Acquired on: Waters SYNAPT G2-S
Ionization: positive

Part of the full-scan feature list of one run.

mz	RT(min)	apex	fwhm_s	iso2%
613.174	13.01	2.3e3	23	-
597.216	13.01	2.0e3	5	-
792.465	13.01	1.9e3	13	-
452.281	13.01	1.6e3	11	-
335.191	13.01	9.9e2	9	-
196.155	13.01	9.8e2	7	-
451.284	13.02	3.4e3	8	-
229.140	13.02	3.1e3	142	-
300.287	13.02	2.9e3	5	-
194.139	13.02	2.8e3	94	-
480.546	13.02	2.6e3	6	-
399.283	13.02	2.1e3	18	-
481.328	13.02	1.8e3	9	-
493.309	13.02	1.6e3	6	-
503.103	13.02	1.6e3	15	-
779.494	13.02	1.3e3	11	-
805.486	13.02	1.3e3	12	-
328.226	13.02	1.2e3	18	-
658.305	13.02	1.1e3	8	-
164.117	13.02	9.7e2	25	-
139.097	13.02	9.4e2	26	-
707.431	13.04	3.5e3	21	-
471.337	13.04	2.9e3	14	-
634.569	13.04	1.7e3	7	-
242.282	13.04	1.4e3	114	-
647.473	13.04	1.4e3	11	-
833.516	13.04	1.2e3	17	-
449.233	13.04	1.1e3	13	-
531.268	13.06	5.1e3	5	-
149.081	13.06	3.7e3	72	-
241.153	13.06	3.5e3	112	-
650.434	13.06	3.3e3	6	-
569.222	13.06	2.7e3	5	-
537.343	13.06	1.8e3	8	-
753.432	13.06	1.2e3	11	-
659.508	13.06	1.2e3	9	-
189.112	13.06	1.2e3	40	-
677.453	13.06	9.2e2	9	-
301.172	13.06	9.1e2	11	-
673.275	13.06	9.0e2	5	-
735.386	13.07	2.3e3	7	-
536.336	13.07	2.0e3	15	-
626.569	13.07	1.9e3	5	-
219.134	13.07	1.6e3	87	-
829.545	13.07	1.5e3	21	-
721.481	13.07	1.1e3	12	-
621.322	13.07	9.6e2	16	-
691.489	13.09	3.6e3	12	-
366.370	13.09	3.1e3	10	-
718.532	13.09	2.8e3	20	-
514.350	13.09	2.6e3	5	-
537.356	13.09	1.9e3	22	-
412.287	13.09	1.8e3	11	-
677.398	13.09	1.7e3	15	-
505.345	13.09	1.4e3	5	-
535.462	13.09	1.4e3	16	-
428.368	13.09	1.3e3	29	-
309.275	13.09	1.3e3	17	-
109.075	13.09	1.3e3	68	-
245.136	13.09	1.3e3	20	-
692.424	13.09	1.2e3	12	-
706.516	13.09	9.6e2	4	-
508.367	13.11	3.2e3	9	-
307.260	13.11	2.7e3	27	-
791.460	13.11	2.2e3	32	-
780.549	13.11	2.1e3	13	-
167.128	13.11	1.7e3	117	-
657.310	13.11	1.5e3	13	-
637.385	13.11	1.5e3	10	-
686.535	13.11	1.4e3	11	-
583.388	13.11	1.2e3	13	-
311.182	13.11	1.1e3	14	-
688.513	13.11	1.0e3	9	-
114.102	13.11	9.6e2	6	-
673.493	13.11	9.5e2	13	-
819.406	13.13	4.6e3	6	-
617.507	13.13	4.2e3	12	-
621.367	13.13	3.8e3	7	-
596.555	13.13	2.8e3	6	-
407.212	13.13	2.0e3	5	-
606.352	13.13	2.0e3	20	-
505.294	13.13	2.0e3	20	-
691.471	13.13	1.9e3	24	-
383.323	13.13	1.7e3	11	-
619.366	13.13	1.7e3	36	-
567.300	13.13	1.4e3	38	-
465.231	13.13	1.4e3	5	-
845.501	13.13	1.4e3	19	-
844.516	13.13	1.2e3	11	-
693.465	13.13	1.2e3	11	-
523.330	13.14	3.3e3	27	-
508.371	13.14	3.1e3	13	-
828.539	13.14	3.0e3	13	-
599.496	13.14	2.6e3	11	-
635.383	13.14	2.3e3	25	-
507.361	13.14	1.8e3	16	-
368.258	13.14	1.8e3	23	-
467.299	13.14	1.6e3	9	-
321.313	13.14	1.4e3	32	-
411.170	13.14	1.0e3	8	-
228.229	13.14	9.6e2	8	-
577.440	13.14	9.5e2	14	-
675.496	13.16	3.9e3	10	-
455.256	13.16	3.4e3	5	-
718.523	13.16	3.2e3	12	-
643.410	13.16	2.5e3	13	-
217.104	13.16	2.3e3	89	-
481.319	13.16	1.9e3	14	-
467.368	13.16	1.7e3	21	-
693.485	13.16	1.3e3	8	-
372.341	13.16	1.1e3	8	-
174.126	13.16	1.1e3	11	-
341.015	13.16	8.7e2	9	-
661.406	13.19	4.8e3	10	-
299.255	13.19	4.3e3	6	-
192.123	13.19	3.6e3	116	-
657.293	13.19	2.4e3	14	-
180.123	13.19	2.2e3	112	-
741.514	13.19	1.7e3	6	-
173.080	13.19	1.4e3	101	-
336.323	13.19	1.3e3	9	-
537.284	13.19	1.3e3	6	-
167.092	13.19	1.1e3	8	-
163.097	13.21	4.0e3	80	-
553.382	13.21	2.7e3	7	-
161.081	13.21	2.3e3	87	-
175.097	13.21	2.2e3	73	-
642.517	13.21	2.1e3	58	-
353.226	13.21	2.0e3	5	-
703.534	13.21	1.8e3	9	-
659.390	13.21	1.0e3	11	-
661.488	13.22	3.7e3	10	-
566.348	13.22	3.2e3	23	-
676.529	13.22	3.2e3	6	-
285.128	13.22	2.4e3	38	-
176.092	13.22	2.3e3	70	-
730.565	13.22	2.0e3	11	-
807.550	13.22	1.8e3	9	-
581.312	13.22	1.7e3	22	-
665.454	13.22	1.6e3	27	-
152.118	13.22	1.6e3	66	-
497.314	13.22	1.5e3	20	-
621.415	13.22	1.5e3	10	-
468.341	13.22	1.4e3	5	-
549.477	13.22	1.0e3	14	-
411.308	13.22	8.9e2	9	-
510.386	13.24	3.9e3	6	-
451.286	13.24	3.4e3	8	-
730.521	13.24	1.7e3	18	-
452.273	13.24	1.2e3	19	-
719.539	13.24	1.1e3	16	-
103.955	13.24	9.2e2	9	-
381.170	13.26	2.5e3	7	-
565.328	13.26	2.3e3	11	-
230.246	13.26	2.1e3	128	-
148.086	13.26	1.8e3	70	-
355.257	13.26	1.2e3	4	-
214.107	13.26	9.2e2	8	-
845.507	13.26	9.1e2	4	-
507.336	13.27	5.2e3	5	-
327.215	13.27	3.8e3	9	-
178.108	13.27	2.4e3	117	-
681.448	13.27	2.1e3	13	-
469.306	13.27	1.3e3	7	-
708.445	13.27	1.1e3	6	-
537.480	13.27	8.2e2	8	-
551.304	13.29	4.3e3	4	-
387.306	13.29	2.8e3	4	-
188.092	13.29	2.1e3	98	-
782.553	13.29	2.0e3	22	-
219.173	13.29	1.6e3	55	-
311.294	13.29	1.5e3	7	-
661.465	13.29	1.4e3	35	-
593.327	13.29	1.4e3	10	-
536.161	13.29	1.3e3	13	-
255.230	13.29	1.1e3	11	-
395.190	13.29	1.0e3	8	-
309.278	13.29	1.0e3	11	-
551.497	13.29	9.9e2	12	-
666.395	13.31	3.4e3	9	-
607.397	13.31	2.5e3	6	-
638.407	13.31	2.0e3	33	-
465.231	13.31	2.0e3	11	-
681.366	13.31	1.9e3	18	-
720.421	13.31	1.7e3	11	-
261.129	13.31	1.4e3	81	-
521.288	13.31	1.3e3	25	-
598.485	13.31	1.0e3	8	-
190.108	13.33	3.4e3	95	-
537.344	13.33	2.6e3	15	-
399.280	13.33	2.2e3	16	-
691.412	13.33	1.7e3	10	-
705.491	13.33	1.7e3	12	-
301.139	13.33	1.4e3	10	-
236.164	13.33	1.3e3	8	-
537.286	13.33	1.1e3	19	-
583.394	13.33	1.1e3	11	-
258.276	13.33	9.4e2	8	-
149.023	13.34	4.0e3	8	-
667.596	13.34	3.5e3	5	-
469.318	13.34	2.2e3	9	-
391.281	13.34	9.9e2	7	-
763.471	13.34	9.4e2	10	-
337.232	13.36	3.3e3	5	-
481.322	13.36	2.6e3	18	-
638.602	13.36	2.5e3	25	-
521.382	13.36	1.8e3	14	-
179.128	13.36	1.7e3	107	-
677.485	13.36	1.3e3	11	-
756.551	13.36	1.3e3	11	-
199.131	13.36	1.3e3	18	-
577.354	13.36	1.2e3	6	-
539.305	13.36	1.2e3	10	-
673.277	13.36	1.1e3	11	-
409.268	13.38	2.8e3	7	-
494.558	13.38	2.6e3	11	-
570.452	13.38	2.4e3	5	-
395.250	13.38	1.2e3	12	-
230.140	13.38	9.3e2	10	-
240.231	13.38	7.8e2	8	-
662.600	13.39	4.6e3	10	-
645.496	13.39	2.6e3	26	-
357.296	13.39	2.3e3	4	-
704.559	13.39	2.2e3	7	-
613.401	13.39	2.0e3	9	-
383.309	13.39	1.6e3	6	-
327.252	13.39	1.4e3	16	-
269.148	13.39	1.3e3	51	-
702.400	13.39	1.1e3	9	-
731.519	13.39	9.8e2	7	-
451.312	13.41	4.6e3	7	-
739.507	13.41	3.9e3	12	-
411.280	13.41	3.7e3	49	-
675.512	13.41	3.6e3	14	-
398.269	13.41	3.5e3	17	-
553.376	13.41	3.3e3	5	-
526.425	13.41	3.1e3	4	-
692.612	13.41	2.4e3	8	-
311.192	13.41	2.2e3	16	-
397.292	13.41	1.8e3	20	-
721.471	13.41	1.4e3	14	-
481.297	13.41	1.3e3	12	-
636.385	13.41	1.2e3	18	-
200.091	13.41	9.3e2	6	-
745.461	13.41	8.3e2	14	-
255.168	13.43	3.6e3	104	-
341.194	13.43	3.5e3	13	-
343.219	13.43	2.9e3	57	-
402.351	13.43	2.6e3	27	-
382.221	13.43	2.4e3	6	-
431.223	13.43	1.7e3	30	-
493.318	13.43	1.7e3	24	-
635.482	13.43	1.5e3	26	-
725.532	13.43	1.5e3	10	-
693.474	13.43	1.4e3	14	-
473.314	13.43	1.4e3	6	-
481.331	13.43	1.3e3	9	-
301.174	13.43	1.3e3	38	-
299.221	13.43	1.3e3	13	-
467.247	13.43	1.0e3	22	-
413.290	13.43	9.1e2	14	-
845.516	13.43	8.6e2	9	-
429.291	13.45	5.4e3	89	-
355.317	13.45	3.3e3	7	-
521.372	13.45	2.6e3	9	-
225.158	13.45	2.3e3	19	-
565.364	13.45	2.0e3	5	-
204.123	13.45	2.0e3	93	-
549.411	13.45	1.6e3	13	-
619.374	13.45	1.4e3	6	-
752.515	13.45	1.3e3	13	-
267.205	13.45	1.3e3	57	-
299.255	13.45	1.1e3	43	-
533.286	13.45	1.1e3	13	-
511.300	13.45	1.0e3	11	-
677.509	13.45	9.0e2	17	-
355.280	13.46	5.1e3	22	-
654.592	13.46	3.0e3	9	-
551.311	13.46	3.0e3	12	-
413.177	13.46	2.9e3	9	-
304.297	13.46	1.9e3	86	-
821.522	13.46	1.9e3	23	-
593.386	13.46	1.8e3	9	-
675.538	13.46	1.6e3	8	-
583.385	13.46	1.4e3	22	-
751.480	13.46	1.3e3	35	-
703.536	13.46	1.2e3	8	-
395.213	13.46	1.2e3	13	-
527.323	13.46	1.0e3	8	-
265.188	13.46	9.8e2	14	-
435.294	13.46	9.8e2	6	-
270.277	13.48	5.2e3	6	-
691.422	13.48	2.9e3	10	-
409.239	13.48	2.9e3	16	-
623.379	13.48	1.9e3	41	-
553.382	13.48	1.8e3	7	-
725.556	13.48	1.7e3	7	-
549.404	13.48	1.5e3	8	-
673.492	13.48	1.5e3	20	-
471.337	13.48	1.3e3	14	-
455.300	13.48	1.2e3	7	-
721.461	13.48	1.2e3	20	-
281.145	13.48	1.1e3	8	-
830.561	13.48	1.0e3	8	-
804.543	13.50	5.6e3	31	-
624.586	13.50	4.9e3	10	-
635.387	13.50	3.1e3	13	-
265.251	13.50	3.0e3	8	-
499.324	13.50	2.3e3	12	-
458.279	13.50	2.3e3	12	-
779.531	13.50	2.2e3	12	-
577.435	13.50	1.8e3	17	-
749.427	13.50	1.7e3	15	-
587.496	13.50	1.4e3	29	-
800.509	13.50	1.3e3	8	-
609.399	13.50	1.3e3	38	-
651.374	13.50	1.3e3	12	-
646.500	13.50	1.1e3	19	-
524.470	13.50	1.1e3	23	-
740.501	13.50	8.0e2	9	-
280.094	13.53	4.5e3	134	-
747.484	13.53	1.3e3	16	-
614.165	13.53	1.3e3	12	-
341.264	13.53	8.5e2	10	-
784.568	13.54	2.6e3	20	-
788.599	13.54	1.9e3	9	-
744.497	13.54	1.8e3	15	-
610.561	13.54	1.6e3	8	-
805.557	13.54	1.6e3	18	-
631.106	13.54	1.2e3	9	-
778.530	13.56	4.0e3	12	-
376.315	13.56	3.0e3	6	-
664.446	13.56	2.8e3	5	-
507.357	13.56	1.8e3	9	-
620.148	13.56	1.6e3	21	-
691.408	13.56	1.2e3	8	-
536.327	13.56	7.7e2	7	-
543.358	13.58	5.6e3	7	-
229.270	13.58	5.2e3	160	-
805.546	13.58	2.8e3	34	-
820.520	13.58	2.8e3	25	-
523.327	13.58	2.0e3	11	-
905.537	13.58	1.9e3	5	-
383.308	13.58	1.7e3	8	-
579.380	13.58	1.5e3	8	-
513.352	13.58	1.2e3	16	-
708.442	13.58	1.1e3	8	-
230.140	13.58	1.1e3	21	-
327.215	13.59	3.4e3	13	-
581.319	13.59	1.9e3	6	-
730.536	13.59	1.6e3	6	-
235.166	13.59	1.1e3	46	-
411.306	13.59	9.1e2	5	-
993.602	13.61	2.4e3	6	-
355.284	13.61	2.0e3	9	-
832.557	13.61	1.4e3	6	-
215.103	13.61	1.3e3	41	-
370.291	13.61	1.2e3	8	-
450.254	13.61	8.4e2	5	-
732.554	13.63	3.0e3	10	-
744.474	13.63	1.9e3	14	-
369.345	13.63	1.7e3	11	-
701.394	13.63	1.7e3	16	-
643.526	13.63	1.4e3	11	-
832.593	13.63	1.1e3	7	-
728.513	13.65	4.9e3	27	-
828.548	13.65	2.3e3	7	-
229.118	13.65	1.5e3	68	-
341.301	13.65	1.4e3	63	-
608.395	13.65	1.2e3	6	-
595.347	13.65	1.1e3	14	-
659.396	13.65	1.1e3	9	-
507.251	13.65	1.0e3	8	-
870.532	13.65	1.0e3	7	-
832.573	13.66	4.6e3	14	26
657.303	13.66	2.8e3	44	-
756.530	13.66	1.7e3	12	-
613.398	13.66	1.7e3	22	-
751.469	13.66	1.6e3	16	-
745.492	13.66	1.5e3	16	-
581.309	13.66	1.4e3	8	-
621.363	13.66	1.2e3	11	-
623.367	13.66	1.1e3	13	-
266.997	13.68	4.0e3	5	-
429.083	13.68	3.9e3	4	-
791.474	13.68	3.3e3	12	-
223.062	13.68	3.0e3	4	-
503.103	13.68	2.9e3	4	-
373.096	13.68	2.4e3	4	-
737.454	13.68	2.2e3	8	-
845.519	13.68	2.0e3	16	-
644.412	13.68	1.9e3	7	-
355.276	13.68	1.9e3	14	-
709.453	13.68	1.8e3	16	-
591.381	13.68	1.8e3	27	-
689.477	13.68	1.8e3	8	-
677.465	13.68	1.8e3	46	-
792.464	13.68	1.6e3	22	-
451.154	13.68	1.5e3	34	-
206.139	13.68	1.4e3	87	-
